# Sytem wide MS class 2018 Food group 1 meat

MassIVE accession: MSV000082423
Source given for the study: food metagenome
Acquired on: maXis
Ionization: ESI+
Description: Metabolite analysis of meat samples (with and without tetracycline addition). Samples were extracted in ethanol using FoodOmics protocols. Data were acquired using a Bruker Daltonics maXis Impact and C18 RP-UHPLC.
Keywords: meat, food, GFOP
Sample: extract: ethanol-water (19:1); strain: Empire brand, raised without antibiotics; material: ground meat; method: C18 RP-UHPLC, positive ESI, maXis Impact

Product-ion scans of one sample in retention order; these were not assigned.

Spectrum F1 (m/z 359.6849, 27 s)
272.1185 0.073, 244.1313 0.178, 229.1539 0.046, 227.1042 0.056, 226.1183 0.219, 223.1548 0.054, 209.0896 0.106, 201.1237 0.084, 199.1071 0.086, 196.1065 0.059, 184.1068 0.100, 183.1138 0.047, 175.1205 0.120, 170.0888 0.056, 169.1370 0.047, 147.0742 0.168, 129.1017 1.000, 120.0796 0.144, 110.0723 0.058, 86.0973 0.452, 84.0811 0.282, 84.0456 0.059

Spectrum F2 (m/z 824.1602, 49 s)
623.0371 0.035, 622.0295 0.234, 205.1416 0.013, 205.0962 0.020, 204.1429 0.124, 203.1389 1.000, 188.0703 0.044, 185.1283 0.038, 174.1134 0.018, 157.1344 0.118, 156.1018 0.012, 133.1063 0.012, 132.1012 0.169, 128.1059 0.011, 86.0966 0.012

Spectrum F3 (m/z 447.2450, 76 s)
247.1266 0.219, 219.1391 0.059, 201.1235 0.291, 185.1671 0.075, 174.1292 0.088, 173.1277 1.000, 129.1036 0.055, 128.1052 0.073, 120.0845 0.063, 101.0711 0.061, 86.0973 0.093

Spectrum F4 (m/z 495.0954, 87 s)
362.0692 0.135, 361.0597 1.000, 344.0532 0.054, 343.0496 0.312, 246.0387 0.111, 245.1094 0.059, 245.0338 0.766, 227.0234 0.570, 215.0254 0.066, 209.0114 0.227, 203.0222 0.045, 197.0098 0.072, 191.0018 0.185

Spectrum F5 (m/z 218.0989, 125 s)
207.0539 0.826, 197.0322 0.053, 189.0430 0.637, 179.0586 0.072, 179.0242 0.249, 171.0335 0.396, 165.0066 0.385, 161.0461 0.097, 161.0121 0.309, 153.0220 0.255, 146.9965 0.701, 143.0379 0.083, 143.0006 0.318, 135.0016 0.068, 128.9862 1.000, 124.9915 0.249, 122.0408 0.042, 113.0353 0.075, 110.9757 0.645, 84.9600 0.068, 71.9521 0.080, 56.9672 0.102

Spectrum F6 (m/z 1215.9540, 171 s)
1028.3650 0.049, 610.2405 0.045, 609.2321 0.172, 608.2296 0.744, 423.1600 0.138, 422.1506 0.044, 421.1479 0.305, 405.1517 0.167, 391.1725 0.047, 387.1424 0.073, 236.0767 0.067, 219.0679 0.042, 218.0662 0.193, 204.0847 0.124, 189.0942 0.065, 188.0918 1.000, 171.0849 0.078, 170.0807 0.364, 168.0645 0.054, 138.0544 0.148, 128.0693 0.144, 126.0542 0.084

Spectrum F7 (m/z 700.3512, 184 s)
700.3534 1.000, 698.3821 0.040, 504.2761 0.030, 486.2244 0.062, 474.2909 0.059, 439.2184 0.051, 411.2215 0.060, 373.1356 0.088, 361.2088 0.093, 355.1282 0.036, 341.1506 0.027, 340.1495 0.080, 328.1909 0.042, 312.1499 0.034, 310.1738 0.028, 263.1406 0.043, 262.1403 0.314, 244.1294 0.042, 147.1111 0.076, 130.0852 0.047, 129.1023 0.058, 86.0943 0.044

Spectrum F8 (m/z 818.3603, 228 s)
818.3605 0.244, 816.3883 0.167, 670.3143 0.112, 669.3105 0.364, 558.2311 0.075, 557.2272 0.316, 556.2263 0.864, 538.2084 0.046, 529.2279 0.105, 528.2304 0.245, 458.2116 0.048, 458.1586 0.219, 457.1572 1.000, 441.1980 0.063, 439.1487 0.063, 409.2081 0.046, 343.1375 0.059, 342.1311 0.347, 245.0787 0.048, 227.1030 0.062, 213.0846 0.106, 185.0927 0.068

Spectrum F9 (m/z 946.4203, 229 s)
946.4165 0.270, 872.3909 0.093, 871.3896 0.251, 761.3546 0.056, 760.3546 0.116, 741.3485 0.348, 740.3442 0.587, 629.2675 0.073, 628.2674 0.264, 627.2630 1.000, 599.2697 0.108, 556.2250 0.058, 554.2826 0.201, 529.1964 0.070, 528.1943 0.243, 457.1554 0.077, 442.1995 0.081, 441.1975 0.333, 413.2023 0.165, 343.1330 0.107, 342.1292 0.587, 227.1026 0.110

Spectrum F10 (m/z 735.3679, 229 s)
735.3698 0.133, 660.3356 0.064, 587.7886 0.116, 531.2954 0.171, 493.1851 0.063, 433.2259 0.140, 432.2223 0.387, 404.2289 0.183, 378.1672 0.126, 320.1413 0.180, 319.1398 1.000, 304.1483 0.126, 270.1811 0.065, 263.1194 0.120, 262.1178 0.779, 260.1046 0.082, 245.0920 0.117, 235.1287 0.074, 234.1231 0.239, 229.1163 0.148, 201.1219 0.073, 120.0808 0.100

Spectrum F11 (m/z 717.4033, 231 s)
717.4014 0.101, 699.3950 0.044, 599.3453 0.057, 598.3451 0.157, 570.3484 0.076, 486.2631 0.105, 485.2613 0.444, 458.2705 0.041, 457.2635 0.134, 373.1800 0.197, 372.1762 1.000, 356.2167 0.094, 354.1679 0.072, 259.0925 0.132, 244.1383 0.100, 243.1338 0.798, 233.1495 0.079, 227.1741 0.090, 216.1416 0.048, 215.1394 0.391, 199.1797 0.076, 86.0969 0.068

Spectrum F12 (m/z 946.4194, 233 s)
946.4214 0.426, 798.3675 0.177, 797.3668 0.448, 703.3306 0.158, 686.2896 0.094, 685.2899 0.415, 684.2851 1.000, 669.3143 0.092, 666.2662 0.106, 585.2142 0.178, 567.2073 0.146, 556.2274 0.131, 554.2811 0.086, 470.1841 0.076, 457.1576 0.178, 442.2003 0.086, 441.2002 0.204, 413.2030 0.081, 343.1339 0.101, 342.1294 0.420, 244.0929 0.091, 227.1032 0.100

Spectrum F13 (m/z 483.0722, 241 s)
483.0718 0.753, 465.0621 0.128, 426.0165 0.192, 384.0117 0.095, 383.0103 0.381, 365.0001 0.106, 350.0432 0.088, 349.0522 0.204, 348.0629 0.524, 347.0574 0.908, 346.0475 0.067, 345.0598 0.086, 332.0321 0.309, 327.9554 0.064, 326.9552 0.159, 325.9515 1.000, 323.9537 0.069, 309.0164 0.090, 308.0062 0.089, 304.0384 0.183, 291.0070 0.267, 246.9910 0.119

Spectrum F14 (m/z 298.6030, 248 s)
280.1104 0.041, 271.0896 0.050, 270.0877 0.094, 259.0790 0.044, 258.0848 0.278, 257.0789 0.076, 256.0861 0.039, 231.0776 0.037, 229.0595 0.116, 213.0665 0.050, 194.0462 0.053, 192.0641 0.061, 164.0701 0.042, 137.0230 1.000, 109.0273 0.055

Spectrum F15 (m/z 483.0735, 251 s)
483.0744 0.943, 481.0791 0.090, 465.0613 0.256, 427.0148 0.077, 426.0138 0.181, 384.0144 0.092, 383.0127 0.356, 364.9996 0.089, 350.0435 0.101, 349.0484 0.294, 348.0633 0.470, 347.0568 0.746, 345.0611 0.170, 332.0326 0.321, 326.9573 0.158, 325.9519 1.000, 323.9590 0.077, 309.0134 0.103, 308.0111 0.136, 304.0378 0.121, 292.0037 0.077, 291.0057 0.238

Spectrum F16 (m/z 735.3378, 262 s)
735.3384 0.804, 571.2635 0.104, 570.2591 0.319, 553.2508 0.124, 552.2499 0.333, 542.2601 0.118, 458.1793 0.174, 457.1763 1.000, 440.1668 0.224, 439.1660 0.635, 429.1828 0.087, 413.1542 0.107, 357.1293 0.086, 356.1294 0.531, 328.1452 0.145, 310.1367 0.080, 227.0855 0.338, 215.1405 0.115, 199.0901 0.234, 136.0739 0.083, 102.0556 0.092, 86.0973 0.083

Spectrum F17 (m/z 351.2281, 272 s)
351.2278 0.911, 334.2232 0.068, 333.2214 0.391, 292.2097 0.125, 291.2058 1.000, 211.1428 0.085, 193.1311 0.063, 151.1243 0.062, 136.0775 0.051

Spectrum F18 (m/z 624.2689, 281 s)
622.0291 1.000, 558.0160 0.035, 541.0102 0.011, 540.0067 0.100, 477.9890 0.035, 475.9934 0.020, 455.9880 0.019, 415.9745 0.015, 413.9765 0.013, 393.9722 0.020, 301.1581 0.014

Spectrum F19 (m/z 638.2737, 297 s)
638.2773 0.066, 593.2717 0.079, 592.2703 0.151, 517.2350 0.056, 463.2246 0.047, 317.1553 0.132, 309.0957 0.052, 308.0901 0.493, 306.0746 0.210, 288.0642 0.132, 286.1880 0.071, 285.1852 0.333, 283.1696 0.106, 233.0595 0.136, 231.0424 0.130, 179.0480 0.563, 178.0362 0.066, 177.0325 1.000, 162.0207 0.162, 149.0376 0.044, 131.0462 0.087, 130.0498 0.165

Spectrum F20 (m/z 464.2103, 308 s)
331.1888 0.033, 288.2054 0.030, 287.2003 0.141, 285.1840 0.136, 284.1784 0.031, 283.1703 0.074, 245.1508 0.089, 215.1092 0.032, 191.1066 0.033, 135.0295 0.038, 134.0272 1.000, 90.0186 0.022, 88.0218 0.298

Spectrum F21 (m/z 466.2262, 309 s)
288.2033 0.041, 287.2000 0.115, 285.1869 0.032, 283.1683 0.043, 245.1544 0.075, 217.1238 0.025, 215.1028 0.015, 205.1245 0.045, 191.1068 0.034, 175.0744 0.016, 165.0914 0.014, 163.0764 0.029, 149.0630 0.024, 136.0270 0.041, 135.0299 0.075, 134.0267 1.000, 89.0262 0.024, 88.0225 0.369

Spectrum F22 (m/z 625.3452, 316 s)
623.0333 0.276, 622.0289 1.000, 558.0196 0.051, 541.0071 0.028, 540.0056 0.135, 478.9853 0.011, 477.9876 0.043, 475.9943 0.034, 457.9859 0.010, 455.9875 0.024, 415.9735 0.021, 413.9752 0.021, 393.9716 0.032, 331.9521 0.015, 177.0330 0.015

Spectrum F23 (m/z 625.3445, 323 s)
623.0330 0.257, 622.0292 1.000, 558.0172 0.049, 541.0060 0.029, 540.0068 0.126, 478.9905 0.013, 477.9910 0.052, 475.9948 0.031, 455.9857 0.026, 415.9717 0.020, 413.9771 0.025, 393.9723 0.030, 351.9597 0.013, 331.9549 0.018, 289.9439 0.011

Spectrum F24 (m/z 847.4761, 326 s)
683.3954 0.094, 682.3926 0.179, 571.3160 0.054, 570.3112 0.213, 569.3112 0.600, 541.3152 0.062, 458.2226 0.091, 457.2323 0.196, 456.2271 1.000, 429.2292 0.085, 428.2342 0.272, 358.1641 0.188, 357.1606 0.588, 256.1277 0.082, 243.1163 0.109, 227.1750 0.094, 215.1214 0.146, 214.1189 0.063, 199.1821 0.067

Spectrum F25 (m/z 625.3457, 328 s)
623.0323 0.259, 622.0294 1.000, 558.0176 0.050, 541.0082 0.025, 540.0060 0.118, 477.9900 0.054, 475.9939 0.029, 455.9866 0.024, 415.9674 0.017, 413.9753 0.018, 393.9712 0.028, 351.9579 0.015, 331.9548 0.022

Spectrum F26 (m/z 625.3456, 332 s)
623.0327 0.259, 622.0292 1.000, 559.0187 0.010, 558.0197 0.043, 541.0081 0.027, 540.0048 0.124, 477.9905 0.048, 475.9914 0.028, 455.9880 0.026, 415.9751 0.017, 413.9763 0.015, 393.9702 0.032, 373.9651 0.011, 331.9546 0.019, 289.9431 0.011, 287.9450 0.011

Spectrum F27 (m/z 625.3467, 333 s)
623.0319 0.258, 622.0287 1.000, 558.0150 0.041, 541.0076 0.022, 540.0067 0.126, 477.9886 0.040, 475.9927 0.032, 455.9857 0.022, 415.9747 0.017, 413.9774 0.019, 393.9695 0.029, 351.9592 0.014, 331.9531 0.016, 289.9404 0.011

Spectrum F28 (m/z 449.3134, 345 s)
449.3116 1.000, 405.3298 0.042, 242.1303 0.094, 241.1281 0.674, 235.1268 0.039, 224.1008 0.090, 198.1471 0.044, 197.1392 0.255, 180.1129 0.124, 171.0978 0.043, 170.0914 0.491, 162.1006 0.039, 153.0651 0.134, 126.1031 0.149, 110.0726 0.045, 109.0748 0.065

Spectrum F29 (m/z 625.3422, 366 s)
623.0313 0.271, 622.0285 1.000, 558.0163 0.043, 541.0079 0.022, 540.0050 0.125, 477.9894 0.052, 475.9928 0.034, 455.9880 0.022, 415.9734 0.025, 413.9770 0.023, 393.9697 0.029, 351.9583 0.015, 331.9551 0.017

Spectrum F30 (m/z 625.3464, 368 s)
623.0316 0.277, 622.0287 1.000, 558.0150 0.046, 541.0086 0.020, 540.0055 0.135, 477.9885 0.051, 475.9933 0.035, 455.9893 0.022, 415.9726 0.016, 413.9784 0.027, 393.9698 0.033, 331.9552 0.015

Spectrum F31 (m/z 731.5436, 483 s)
379.2738 0.045, 378.3176 0.029, 378.2680 0.181, 377.2660 1.000, 339.2950 0.050, 184.0729 0.370

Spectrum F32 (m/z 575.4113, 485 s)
575.4145 1.000

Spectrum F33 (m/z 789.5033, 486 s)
438.1949 0.051, 437.1958 0.222, 436.2262 0.082, 435.2276 0.492, 393.2307 0.068, 378.2713 0.144, 377.2658 1.000, 337.2034 0.305, 184.0732 0.443, 82.9455 0.156, 80.9483 0.414

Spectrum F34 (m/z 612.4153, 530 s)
612.4144 1.000, 301.2119 0.036, 158.9655 0.025

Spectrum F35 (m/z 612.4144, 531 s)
612.4131 1.000, 337.2700 0.030, 302.2148 0.056, 301.2129 0.697, 135.0472 0.082, 117.0373 0.053

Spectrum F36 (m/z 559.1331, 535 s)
559.1329 1.000, 357.0677 0.029, 302.2181 0.027, 301.2118 0.206, 301.0576 0.035, 225.0447 0.031

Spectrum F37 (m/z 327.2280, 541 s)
327.2272 1.000, 284.2962 0.132, 97.1018 0.052, 83.0858 0.044

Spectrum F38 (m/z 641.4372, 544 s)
641.4355 1.000

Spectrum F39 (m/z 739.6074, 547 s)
382.3019 0.246, 381.2995 1.000, 184.0721 0.303, 124.9998 0.027

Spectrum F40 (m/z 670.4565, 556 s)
670.4583 1.000

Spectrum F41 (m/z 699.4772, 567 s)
699.4796 1.000, 184.0738 0.044

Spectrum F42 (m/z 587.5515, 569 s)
587.5507 1.000, 307.2601 0.076

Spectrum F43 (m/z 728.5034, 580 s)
728.5029 1.000, 340.2956 0.041, 339.2907 0.194, 184.0725 0.093

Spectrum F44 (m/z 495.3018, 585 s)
495.3031 1.000, 184.8887 0.070, 90.9799 0.031

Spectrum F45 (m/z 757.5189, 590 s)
757.5200 1.000, 337.2760 0.081, 226.9532 0.067, 216.9216 0.078, 184.0716 0.358

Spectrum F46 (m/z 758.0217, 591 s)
758.0236 1.000, 365.3066 0.063, 226.9509 0.123, 184.0733 0.355

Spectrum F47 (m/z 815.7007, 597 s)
815.7010 0.054, 760.5361 0.071, 759.5259 0.214, 758.5230 0.081, 757.5176 0.091, 635.5322 0.091, 613.5630 0.054, 226.9518 0.055, 185.0779 0.078, 184.0745 1.000, 146.9819 0.172

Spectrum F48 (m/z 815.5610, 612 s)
815.5643 0.374, 760.5312 0.082, 759.5349 0.098, 226.9529 0.053, 185.0742 0.051, 184.0737 1.000, 146.9832 0.104, 124.9998 0.050

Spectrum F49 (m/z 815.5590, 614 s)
815.5590 0.586, 759.5299 0.076, 758.5204 0.062, 757.5247 0.070, 216.9243 0.073, 200.9510 0.051, 185.0720 0.049, 184.0735 1.000, 146.9821 0.166

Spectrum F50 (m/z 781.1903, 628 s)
781.1899 1.000, 226.9512 0.025

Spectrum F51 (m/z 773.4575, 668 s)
640.4849 0.055, 639.4901 0.121, 638.4863 0.482, 637.4830 1.000, 226.9507 0.074, 216.9257 0.055, 184.0750 0.067, 90.9781 0.073

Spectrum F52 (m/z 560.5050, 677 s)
560.5053 1.000, 90.9780 0.071

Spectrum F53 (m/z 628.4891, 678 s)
625.2950 0.045, 562.4993 0.102, 562.4583 0.054, 561.5045 0.521, 561.4539 0.198, 560.5034 1.000, 226.9553 0.072, 90.9772 0.059

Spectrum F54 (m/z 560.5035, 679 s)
560.5045 1.000, 559.5182 0.143, 559.1303 0.012

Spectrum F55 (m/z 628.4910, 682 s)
562.5087 0.071, 561.5036 0.415, 560.5027 1.000, 226.9513 0.053

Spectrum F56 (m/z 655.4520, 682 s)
589.4625 0.084, 588.4688 0.426, 587.4653 1.000, 226.9527 0.082, 216.9219 0.075, 90.9756 0.087

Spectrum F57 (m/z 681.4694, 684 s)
616.4941 0.017, 615.4875 0.102, 614.4852 0.397, 613.4819 1.000, 299.1933 0.011, 90.9763 0.038

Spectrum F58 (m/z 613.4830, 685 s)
613.4824 1.000, 611.9083 0.034

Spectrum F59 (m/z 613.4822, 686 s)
613.4807 1.000, 613.4089 0.041, 612.4208 0.041

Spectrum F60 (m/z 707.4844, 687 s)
705.4751 0.012, 642.5202 0.012, 641.5021 0.110, 640.4998 0.494, 639.4968 1.000, 325.2098 0.019, 90.9771 0.015

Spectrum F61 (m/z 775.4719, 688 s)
641.5045 0.137, 640.4988 0.553, 639.4971 1.000, 158.9639 0.025

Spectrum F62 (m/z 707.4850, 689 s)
642.5104 0.019, 641.5026 0.104, 640.5015 0.466, 639.4979 1.000, 325.2082 0.015, 90.9774 0.025

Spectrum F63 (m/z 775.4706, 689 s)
641.5018 0.135, 640.5012 0.567, 639.4973 1.000, 613.4783 0.024
